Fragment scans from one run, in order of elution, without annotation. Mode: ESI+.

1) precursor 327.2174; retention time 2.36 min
97.0985  7,
101.0622  7,
103.0748  11,
108.0526  7,
131.0693  8,
133.0831  12,
136.0759  14,
160.1453  7,
161.0952  7,
173.0506  7,
194.0906  8,
201.1868  8,
247.2395  7,
247.9903  8,
267.2674  20,
268.2720  8,
285.2249  7,
285.2775  100,
286.2784  24,
303.2874  12,
304.2943  9,
325.1488  7

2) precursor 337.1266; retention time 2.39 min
168.0683  88,
173.1293  76,
181.0501  92,
216.1240  88,
307.1122  80,
321.1479  72,
322.2375  80,
335.1216  100

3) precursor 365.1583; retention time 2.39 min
113.0568  58,
120.0817  55,
159.1357  63,
162.0659  61,
209.0972  61,
250.0769  74,
268.2766  53,
345.1028  55,
349.1408  100,
356.1518  66,
363.1779  50

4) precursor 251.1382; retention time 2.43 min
95.0811  35,
121.0411  29,
130.9669  44,
133.9667  42,
138.1245  42,
139.1451  46,
176.0451  40,
178.9162  48,
193.0894  33,
205.1286  52,
213.0804  54,
218.0748  40,
235.0486  40,
244.0767  44,
249.0811  42,
249.1172  100

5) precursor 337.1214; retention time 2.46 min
116.0678  30,
120.0773  32,
132.1025  35,
151.0987  33,
166.0856  33,
185.1256  30,
202.8740  30,
209.0742  38,
219.0714  29,
235.1340  29,
241.1350  36,
257.1499  33,
261.9608  35,
268.9999  32,
277.0416  32,
292.0888  29,
302.1846  30,
319.1669  35,
319.3638  30,
321.2675  32,
335.1193  100,
335.2249  30

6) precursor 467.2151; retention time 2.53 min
151.0376  81,
183.0835  85,
243.0838  77,
283.1136  100,
314.1094  81,
361.1328  96,
369.0647  85,
397.1839  77,
409.7108  88,
418.1443  92,
421.1722  65

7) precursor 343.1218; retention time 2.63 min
105.0323  34,
147.0450  6,
153.0601  7,
163.0750  100,
163.1230  7,
164.0757  6,
181.0494  33,
182.0547  7,
185.1661  8,
187.0376  6,
199.0607  6,
213.0456  6,
223.1367  5,
231.9771  6,
237.1443  6,
273.1854  6,
284.0846  7,
296.1291  7,
325.0911  16,
327.0879  7,
341.1603  8,
341.2675  4

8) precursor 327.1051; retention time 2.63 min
96.0845  7,
111.1203  7,
113.1308  7,
123.1158  9,
139.1475  9,
143.9944  8,
147.0449  13,
151.0400  7,
165.1607  7,
181.0527  7,
223.1629  9,
249.2613  9,
267.2708  11,
281.2774  8,
285.2783  100,
286.2802  23,
287.0984  8,
292.1955  8,
303.2830  28,
304.2900  8,
325.1168  7,
325.1624  11

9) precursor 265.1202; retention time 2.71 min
109.0656  9,
121.0706  9,
123.1158  7,
128.0592  7,
142.0850  7,
143.0868  8,
144.0557  13,
145.0628  14,
147.0450  7,
155.0507  7,
159.0772  10,
160.0549  7,
171.0766  7,
173.0586  10,
175.0784  7,
187.0753  8,
189.0923  14,
206.0865  7,
207.0995  10,
217.0866  8,
222.9373  7,
249.1113  100

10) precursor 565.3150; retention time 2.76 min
113.0589  36,
133.0846  100,
177.1129  39,
178.0583  43,
195.0808  38,
199.1112  38,
245.0997  43,
247.9278  38,
341.1364  43,
362.0288  41,
371.1110  38,
374.6699  41,
411.1245  50,
460.2904  41,
499.1021  39,
507.4955  39,
545.3004  50,
547.1821  55,
547.3381  68,
554.9528  43,
563.1722  46,
563.3005  41

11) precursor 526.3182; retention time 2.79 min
129.0988  66,
133.0547  100,
147.0811  66,
156.0383  96,
177.1759  86,
180.8815  66,
189.0987  66,
198.0353  66,
219.0918  79,
222.1245  72,
225.8050  66,
243.9400  69,
251.1261  76,
263.1462  66,
265.1140  66,
268.1754  66,
282.1409  66,
361.1138  79,
366.1409  72,
367.2031  86,
438.2689  66,
524.7311  66

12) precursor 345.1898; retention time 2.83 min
105.0322  21,
109.0303  9,
122.0377  10,
125.0232  9,
133.0642  12,
137.0587  55,
138.0646  9,
139.0443  9,
143.0536  11,
151.1000  10,
155.0705  13,
163.0757  100,
164.0768  21,
177.0913  11,
181.0483  48,
182.0529  15,
185.1678  15,
197.1132  11,
295.1378  13,
297.1324  11,
311.0970  9,
327.1623  12

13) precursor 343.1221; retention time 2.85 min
94.0414  8,
105.0318  16,
127.0379  13,
134.0312  8,
137.0578  26,
140.0463  9,
151.0737  13,
155.0686  13,
156.0458  11,
163.0749  64,
164.0793  13,
181.0498  100,
182.0558  13,
187.0076  8,
199.0578  20,
248.1282  8,
266.0601  9,
282.0976  8,
296.1359  13,
305.2509  8,
325.0897  41,
326.0873  16

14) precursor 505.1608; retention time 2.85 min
113.0293  81,
151.0449  68,
185.1012  68,
191.1410  65,
209.1603  68,
221.0857  65,
226.0919  77,
263.0012  61,
267.2744  61,
268.0518  87,
273.1997  74,
281.1138  48,
290.0840  74,
307.0807  65,
311.0969  65,
367.1650  65,
397.2631  65,
409.0952  61,
431.2508  61,
503.1253  68,
503.1610  100

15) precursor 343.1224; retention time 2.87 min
97.0278  11,
105.0329  29,
123.0452  9,
125.0625  12,
127.0773  7,
133.0639  12,
137.0590  26,
140.0471  11,
145.0485  11,
153.0548  10,
163.0747  57,
164.0757  17,
179.1476  8,
181.0502  100,
182.0536  22,
185.1129  18,
199.0618  14,
260.1747  7,
295.1334  9,
325.0924  25,
327.1518  13,
341.1172  9

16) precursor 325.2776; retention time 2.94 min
107.0689  33,
108.0730  4,
111.1188  7,
125.1048  4,
137.0598  15,
143.1059  4,
149.1281  6,
153.1266  6,
163.0736  9,
163.1330  100,
164.1377  10,
190.1199  6,
195.1197  4,
249.2547  4,
267.2680  14,
268.2735  8,
283.2591  5,
285.2786  48,
286.2816  15,
295.1289  9,
303.2884  13,
304.2974  5

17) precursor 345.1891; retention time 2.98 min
91.0540  3,
94.0434  3,
105.0333  9,
122.0365  6,
128.0393  3,
131.0482  5,
133.0692  3,
137.0594  19,
147.0778  3,
152.0803  3,
155.0576  3,
155.1110  3,
163.0755  26,
167.0903  3,
171.0792  3,
177.0932  4,
185.1149  100,
186.1188  5,
201.1193  3,
293.1057  3,
295.1313  5,
315.1110  3

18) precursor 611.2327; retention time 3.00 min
147.0633  7,
153.0191  15,
177.0535  21,
178.0573  6,
195.0240  10,
267.1573  22,
268.1602  10,
303.0850  100,
303.1290  6,
304.0897  17,
305.1018  7,
337.1020  8,
345.0955  15,
365.1387  18,
366.1432  6,
387.7355  7,
413.1251  12,
431.1393  13,
449.1467  15,
451.1614  9,
465.1402  20,
579.0819  6

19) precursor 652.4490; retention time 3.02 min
123.0849  11,
133.0873  10,
177.1122  17,
203.0496  10,
204.0083  10,
222.1424  9,
258.9704  9,
263.0593  11,
317.1152  10,
337.1080  26,
338.1047  21,
353.2151  10,
353.2685  9,
354.8697  10,
397.2505  14,
453.1905  11,
485.2617  9,
489.0311  9,
505.3533  9,
635.3838  100,
636.3939  34,
637.3979  18

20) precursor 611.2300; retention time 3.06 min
109.1030  8,
129.0527  15,
147.0637  13,
153.0208  24,
177.0565  17,
186.0573  8,
213.0920  8,
217.0584  7,
235.1127  8,
251.0462  7,
258.0434  7,
264.0695  9,
281.1320  10,
303.0868  100,
304.0868  17,
345.0981  11,
413.1256  22,
414.1269  11,
431.1289  36,
448.1401  9,
465.1340  30,
466.1459  8

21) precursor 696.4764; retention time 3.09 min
133.1006  20,
137.0618  24,
163.0721  19,
183.1453  23,
210.0958  19,
221.1359  25,
222.1127  26,
234.0802  19,
305.1293  20,
316.0891  24,
325.1597  24,
352.1780  27,
365.1373  31,
383.1946  20,
416.1504  19,
442.3071  19,
485.1475  21,
506.1265  22,
515.6577  19,
539.0735  28,
653.1707  19,
679.4164  100

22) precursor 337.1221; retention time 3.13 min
127.0760  76,
128.9836  74,
135.1198  85,
145.0842  59,
152.0679  56,
156.0780  68,
157.0831  56,
192.0711  71,
224.1321  65,
263.1591  59,
267.0598  56,
268.0972  76,
279.2297  62,
283.1503  79,
299.0613  62,
320.1457  59,
323.1730  56,
323.6879  65,
325.9345  59,
335.1332  97,
335.1795  100

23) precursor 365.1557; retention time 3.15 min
102.0681  100,
103.0527  67,
105.0706  90,
111.0449  63,
133.0823  63,
147.0739  80,
147.1173  67,
155.1035  70,
162.0672  83,
163.0772  63,
182.1190  63,
189.0058  63,
196.0539  73,
217.0426  63,
218.0749  67,
247.0552  67,
254.0033  90,
285.2821  80,
301.1072  73,
309.1712  63,
354.1620  70,
363.1757  97

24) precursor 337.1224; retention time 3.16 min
121.0640  57,
124.0352  54,
141.0276  63,
173.0586  69,
206.1122  60,
210.0757  57,
216.9079  57,
251.1312  63,
257.2455  54,
273.1602  77,
274.1074  54,
276.0926  54,
285.1531  57,
292.0989  60,
335.1838  100

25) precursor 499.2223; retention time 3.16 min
107.0478  55,
133.0946  37,
137.0530  33,
139.0443  33,
145.0316  33,
153.0798  33,
156.1104  36,
164.0791  31,
169.0543  43,
178.1140  40,
191.0504  31,
244.1265  40,
281.0634  33,
282.1544  37,
286.1795  36,
317.1612  31,
337.1000  100,
338.1048  69,
373.1091  31,
422.1257  36,
441.3002  40,
497.1776  33

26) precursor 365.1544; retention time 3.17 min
137.0564  100,
150.0618  58,
157.0981  47,
162.0658  87,
167.0722  42,
167.1416  51,
169.0827  51,
186.0573  49,
211.1606  51,
220.1054  42,
231.1059  47,
243.0979  53,
251.2100  58,
277.1110  44,
304.7648  47,
310.2173  44,
314.1116  36,
321.1641  53,
326.2290  47,
349.1959  42,
362.2558  62,
363.0774  42

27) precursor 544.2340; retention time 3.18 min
112.0486  6,
127.0783  6,
147.0378  6,
153.0532  8,
154.0600  6,
181.0492  100,
182.0508  9,
185.0816  6,
191.0669  6,
199.0625  12,
233.0807  6,
325.0897  16,
337.1003  9,
343.0988  31,
380.1313  6,
480.4997  6,
498.4965  18,
498.9880  8,
499.4977  8,
508.0068  9,
534.8079  10,
542.2729  7

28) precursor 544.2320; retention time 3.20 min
153.0575  13,
154.0591  7,
181.0489  100,
182.0522  18,
185.0801  26,
199.0594  21,
209.0764  8,
233.0776  15,
275.0851  9,
325.0912  9,
333.1668  8,
335.1292  8,
335.1821  10,
337.1052  52,
343.1020  61,
489.5077  8,
498.4917  9,
498.9766  8,
507.4945  16,
507.9938  10,
527.1682  8,
535.3027  8

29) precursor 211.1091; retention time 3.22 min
105.0335  32,
106.0373  3,
123.0408  3,
149.0591  100,
150.0621  15,
151.0702  5,
191.1026  3

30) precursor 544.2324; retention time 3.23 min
153.0552  21,
167.1520  9,
181.0493  100,
186.0880  11,
199.0628  14,
213.0782  9,
217.1013  10,
232.9320  11,
233.0801  19,
291.0771  9,
327.2066  9,
335.1239  11,
335.1837  10,
337.1028  60,
338.1080  11,
343.0991  62,
439.1729  10,
480.4866  10,
507.4906  12,
514.4939  9,
541.5232  9,
542.2927  14

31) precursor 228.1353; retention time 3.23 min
101.9417  6,
105.0317  19,
106.0355  12,
109.1009  6,
123.0453  6,
127.1132  6,
145.9261  7,
149.0599  100,
150.0638  26,
163.9405  6,
166.1126  7,
181.9512  5,
191.1453  10,
193.1281  5,
211.0957  13,
211.1722  6,
212.0993  6

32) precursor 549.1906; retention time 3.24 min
115.9608  14,
123.9401  14,
128.9815  16,
133.0869  12,
153.0577  12,
182.0506  12,
183.0593  14,
186.0818  12,
195.0753  12,
202.9647  14,
233.0800  14,
234.0622  12,
234.0910  14,
337.1055  100,
338.1064  38,
339.1078  17,
351.8650  15,
375.2052  14,
487.2566  15,
490.1750  14,
519.0184  16,
526.9915  20

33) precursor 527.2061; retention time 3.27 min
119.1250  3,
125.0181  2,
125.0599  6,
141.0584  2,
153.0558  9,
166.0229  2,
171.0628  4,
179.0227  2,
181.0491  100,
182.0549  11,
185.0804  31,
191.0009  2,
197.0434  3,
199.0598  11,
221.2159  3,
227.0856  3,
233.0769  3,
241.0784  5,
325.0940  16,
326.0948  3,
328.1423  3,
343.1013  28

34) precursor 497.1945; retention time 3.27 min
125.0607  21,
139.0397  10,
141.0560  9,
151.0395  100,
152.0531  9,
153.0580  18,
154.0585  15,
169.0499  22,
185.0810  41,
211.0686  11,
213.0892  10,
267.1705  9,
279.0605  10,
280.1329  9,
288.0121  9,
295.0825  27,
296.0834  9,
297.1440  26,
298.1500  13,
300.1008  9,
313.0904  32,
314.0991  12

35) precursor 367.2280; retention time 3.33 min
103.0648  8,
123.1135  7,
196.1039  8,
205.1570  7,
211.1490  8,
234.0711  7,
238.0758  9,
241.0926  7,
250.0516  8,
267.2743  8,
293.1377  6,
309.1679  9,
347.1911  7,
349.2043  8,
355.0656  7,
365.1348  100,
365.1958  14,
365.2315  14

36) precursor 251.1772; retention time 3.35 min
94.0510  53,
115.9585  55,
141.0937  85,
166.0586  75,
192.1097  100,
199.0774  50,
211.0953  40,
217.1275  53,
232.0721  55,
233.1520  50,
247.0842  32,
249.1469  53

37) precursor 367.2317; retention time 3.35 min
127.0580  6,
144.0802  6,
167.0696  7,
191.0750  7,
207.1037  6,
208.0662  6,
211.0681  6,
217.0806  6,
221.1182  6,
229.1032  6,
249.1062  6,
251.1196  19,
272.8120  7,
273.1174  8,
283.9940  6,
291.1592  8,
293.1313  7,
309.1635  8,
310.1685  6,
349.6640  8,
365.1344  100,
365.1834  14

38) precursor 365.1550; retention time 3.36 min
106.0430  49,
155.1085  38,
167.0677  69,
191.1411  35,
204.1532  38,
205.1116  45,
219.1390  35,
221.7574  51,
235.1706  38,
238.1649  44,
247.0240  45,
251.1242  82,
251.1644  36,
254.1142  56,
267.0794  36,
274.1108  38,
309.1667  100,
319.1471  36,
335.2500  36,
348.1194  36,
363.1737  51,
363.2094  45

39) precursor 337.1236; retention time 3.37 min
94.0298  47,
105.0340  47,
111.0784  49,
137.0564  43,
159.1131  45,
195.0752  43,
238.1035  39,
307.0894  29,
319.1400  41,
321.1320  47,
335.1233  100,
335.1865  86

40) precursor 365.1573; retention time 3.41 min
105.0360  61,
109.0615  50,
143.8942  53,
144.8952  76,
147.1270  71,
167.0338  58,
167.0704  100,
194.1157  50,
243.0932  100,
249.1440  55,
251.0777  53,
251.1182  55,
273.1900  58,
285.2890  58,
303.1289  53,
304.0985  42,
309.1670  45,
317.1011  53,
322.1100  55,
327.2177  34,
362.2257  58,
363.1831  58

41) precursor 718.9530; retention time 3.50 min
133.0854  44,
177.1100  35,
180.0696  37,
181.0473  55,
217.0983  35,
221.1419  37,
233.0797  55,
261.1955  37,
287.1321  40,
305.1610  60,
315.2203  37,
344.1085  52,
437.2471  48,
481.2651  56,
570.3072  37,
688.5760  71,
707.9225  100,
713.4259  40,
716.4353  95,
716.5995  37,
716.9428  86,
717.4336  95

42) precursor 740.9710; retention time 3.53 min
115.0761  12,
137.0611  12,
152.1195  13,
177.1164  11,
215.1313  11,
220.0346  11,
301.1728  11,
437.2374  14,
481.2777  13,
569.3058  15,
650.0954  12,
683.2701  13,
695.2341  18,
729.9330  21,
730.4370  21,
732.4186  18,
732.9061  17,
737.8843  12,
738.4489  100,
738.9489  34,
739.2181  23,
739.4574  35

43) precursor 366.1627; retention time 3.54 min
121.1100  100,
159.1406  71,
193.1197  65,
195.0988  61,
225.0290  71,
275.1980  74,
281.1334  74,
296.0538  65,
311.1600  87,
321.1997  61,
325.1311  74,
364.2300  74

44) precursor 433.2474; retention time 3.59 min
107.0475  29,
131.0497  15,
147.0804  8,
173.0535  10,
183.0809  8,
187.1093  8,
189.1303  16,
193.0811  7,
203.0724  9,
213.1232  13,
227.1086  8,
239.0987  7,
239.1202  7,
283.1703  12,
305.1587  8,
307.1707  100,
308.1703  17,
317.1072  7,
349.1841  12,
350.1881  12,
361.1765  19,
379.1908  11

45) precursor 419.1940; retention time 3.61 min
115.0546  22,
117.0689  15,
123.0423  14,
145.0654  68,
156.0553  20,
167.0706  21,
168.0739  16,
173.0596  51,
190.0614  26,
205.0869  100,
206.0932  16,
207.0770  16,
217.0852  49,
219.0988  25,
231.1025  20,
235.0947  42,
247.0943  19,
265.1082  37,
330.1073  28,
331.1117  15,
383.1481  25,
401.1570  28

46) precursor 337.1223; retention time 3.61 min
115.0506  60,
169.0492  66,
209.1260  60,
244.0894  63,
277.1377  57,
319.1473  57,
335.1345  43,
335.1805  57,
335.2224  100

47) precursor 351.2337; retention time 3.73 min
98.0413  67,
121.1034  67,
129.0537  53,
141.0938  53,
209.1116  58,
210.0815  69,
213.1095  53,
247.0888  50,
261.1410  58,
290.0319  47,
297.1907  53,
306.1004  53,
315.1321  56,
334.0971  56,
348.7986  64,
349.1403  53,
349.1949  100

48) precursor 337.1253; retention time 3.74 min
99.0439  36,
189.1316  38,
241.0393  38,
259.0632  45,
277.1045  39,
305.1399  57,
321.1642  36,
335.1215  61,
335.1812  100,
335.2184  39

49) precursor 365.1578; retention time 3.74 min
156.0682  49,
166.0959  36,
167.0749  100,
175.1257  56,
196.8007  51,
200.0409  59,
207.0753  51,
243.0924  38,
247.1615  56,
267.1626  49,
319.1933  59,
327.2210  97,
359.9513  51,
362.1544  44,
363.1078  74

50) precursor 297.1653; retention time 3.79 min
105.0320  10,
113.1308  10,
125.1337  10,
133.0984  9,
135.0782  9,
142.0945  11,
152.0656  9,
155.0513  9,
174.0985  10,
195.1697  9,
197.1020  9,
199.0811  16,
206.0723  9,
218.0755  10,
225.9964  12,
237.0928  20,
239.2393  16,
257.2473  100,
258.2485  12,
274.1635  12,
275.2563  14,
279.1967  10

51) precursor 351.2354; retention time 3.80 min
135.1106  56,
140.1131  49,
194.9753  49,
211.0884  51,
239.0156  49,
259.0568  49,
307.1854  49,
313.3113  44,
333.2617  49,
335.1862  49,
349.1995  100

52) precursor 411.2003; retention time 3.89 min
109.0635  6,
109.1009  6,
166.0895  6,
177.0883  6,
197.0127  7,
215.0381  6,
217.0825  100,
217.1175  8,
218.0894  14,
219.0920  6,
245.1403  7,
263.0529  7,
268.1593  8,
280.1277  7,
289.0219  8,
311.1251  6,
317.8060  7,
350.1031  6,
351.0822  7,
373.1975  8,
391.9081  7,
409.4413  6

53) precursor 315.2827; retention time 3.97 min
105.0339  6,
131.0854  3,
135.1130  3,
139.1101  3,
145.0054  4,
149.0253  4,
149.0589  52,
149.1282  3,
150.0303  3,
150.0637  8,
193.0342  4,
209.1232  4,
210.9528  4,
212.2003  100,
213.2025  15,
215.0236  5,
256.8505  4,
277.1820  4,
292.6873  4,
297.0469  4,
303.2121  4,
313.1484  3

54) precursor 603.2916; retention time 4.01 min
115.0527  7,
119.0837  7,
147.1246  7,
149.0990  7,
163.0722  7,
199.1870  7,
203.0893  7,
213.1327  8,
220.0701  8,
261.1094  10,
262.1157  7,
288.1572  8,
331.1817  8,
338.1137  7,
342.1213  7,
359.2162  8,
365.1371  100,
366.1388  15,
367.1437  14,
384.1187  7,
483.1312  8,
577.5853  9

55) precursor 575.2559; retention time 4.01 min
132.0842  9,
155.0887  9,
162.0658  7,
164.0613  8,
164.9640  9,
170.1314  7,
173.9989  7,
179.0014  9,
209.0282  7,
209.1518  7,
215.1489  7,
220.0524  8,
255.0183  8,
261.0767  9,
261.1082  77,
299.1372  8,
337.1039  100,
338.1074  13,
357.9474  7,
375.2012  8,
408.7537  7,
572.8170  8

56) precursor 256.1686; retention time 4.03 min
103.0725  3,
105.0328  39,
106.0359  6,
107.0855  3,
112.0801  3,
117.0909  6,
119.0468  3,
133.0892  3,
135.0482  3,
141.1292  3,
145.1202  3,
153.1265  3,
163.0366  3,
163.0759  100,
164.0791  20,
165.0786  3,
177.0968  3,
203.9401  3,
220.2146  3,
230.0764  4,
234.1168  6,
239.1299  4

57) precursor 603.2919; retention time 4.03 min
105.0401  7,
123.0805  7,
129.0740  7,
147.0787  8,
147.1125  7,
227.1305  7,
229.9708  7,
240.0248  8,
252.1372  9,
261.1072  25,
321.1462  9,
324.0923  7,
337.1200  7,
347.2259  9,
365.1360  100,
366.1376  20,
383.8848  10,
408.1066  7,
451.7694  8,
534.9135  9,
585.3419  8,
595.3799  8

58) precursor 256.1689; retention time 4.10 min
105.0329  17,
117.0904  10,
131.1081  2,
163.0759  100,
164.0771  8,
165.0802  3,
239.1268  2,
240.1329  2

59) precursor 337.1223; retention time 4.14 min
279.1270  48,
289.0759  57,
299.1682  43,
314.0566  50,
317.1613  43,
317.2073  50,
335.1263  59,
335.1772  43,
335.2178  100

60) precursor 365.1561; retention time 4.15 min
98.9825  70,
105.0320  67,
155.1085  80,
193.0795  67,
223.0917  63,
227.0347  70,
227.1306  77,
243.1008  50,
244.1296  67,
263.0489  43,
263.1754  67,
266.0959  100,
270.1228  77,
311.2127  80,
363.2139  57

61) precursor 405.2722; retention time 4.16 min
97.0998  5,
107.0877  7,
125.0951  12,
139.1077  5,
143.1062  5,
149.1015  6,
171.1032  9,
189.1101  13,
214.9128  5,
217.1423  33,
227.1265  25,
228.1308  16,
234.0714  5,
245.1384  39,
246.1373  8,
313.2055  5,
330.0034  5,
369.2258  35,
370.2272  9,
378.1841  5,
387.2362  100,
388.2393  34

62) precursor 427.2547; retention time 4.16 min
99.0419  39,
108.0878  48,
123.0409  43,
169.0854  61,
186.9316  39,
188.0832  44,
193.0784  35,
209.1576  37,
233.0848  35,
237.0587  41,
275.1323  35,
301.0798  41,
324.1928  41,
362.1476  28,
385.1326  37,
387.1885  35,
388.2055  35,
425.2132  59,
425.2425  100

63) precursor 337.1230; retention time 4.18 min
105.0361  70,
126.0272  70,
139.0819  87,
159.0831  67,
165.0944  63,
206.1637  73,
241.1598  77,
261.1443  80,
261.2471  63,
282.0978  83,
287.1121  70,
303.2260  73,
317.1685  63,
320.8544  63,
335.1245  100,
335.1898  50

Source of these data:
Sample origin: Homo sapiens
Mass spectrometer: maXis
Study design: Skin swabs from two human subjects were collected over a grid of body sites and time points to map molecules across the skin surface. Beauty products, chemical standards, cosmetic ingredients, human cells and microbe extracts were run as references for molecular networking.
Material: skin swab
Project: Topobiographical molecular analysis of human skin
